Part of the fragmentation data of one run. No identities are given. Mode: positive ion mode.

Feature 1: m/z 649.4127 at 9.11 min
large [above 25% of base peak]: m/z 649.4105

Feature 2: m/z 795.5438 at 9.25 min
large [above 25% of base peak]: m/z 795.5413

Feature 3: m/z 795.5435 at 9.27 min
large [above 25% of base peak]: m/z 795.5404
small [below 5%]: m/z 795.7233

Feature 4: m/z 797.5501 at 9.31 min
large [above 25% of base peak]: m/z 795.5412

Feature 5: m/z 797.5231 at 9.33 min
large [above 25% of base peak]: m/z 795.5411 / 797.5261

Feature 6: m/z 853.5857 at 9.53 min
large [above 25% of base peak]: m/z 853.5815
small [below 5%]: m/z 853.7859

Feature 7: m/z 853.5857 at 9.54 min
large [above 25% of base peak]: m/z 853.5826
small [below 5%]: m/z 853.7214 / 853.7873

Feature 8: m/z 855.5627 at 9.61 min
large [above 25% of base peak]: m/z 853.5818 / 855.5671

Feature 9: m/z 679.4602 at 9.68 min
large [above 25% of base peak]: m/z 678.4087 / 679.4390
small [below 5%]: m/z 679.6043

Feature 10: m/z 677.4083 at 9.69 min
large [above 25% of base peak]: m/z 677.4053
small [below 5%]: m/z 677.5031 / 677.5494

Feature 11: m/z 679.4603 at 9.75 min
large [above 25% of base peak]: m/z 679.4572
medium [5-25%]: m/z 678.4069
small [below 5%]: m/z 679.5566

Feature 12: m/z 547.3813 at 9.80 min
large [above 25% of base peak]: m/z 547.3792

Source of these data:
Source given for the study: environmental samples
MS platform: LTQ Orbitrap Elite
Run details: material: seawater or river water, PPL solid-phase extract
Dataset: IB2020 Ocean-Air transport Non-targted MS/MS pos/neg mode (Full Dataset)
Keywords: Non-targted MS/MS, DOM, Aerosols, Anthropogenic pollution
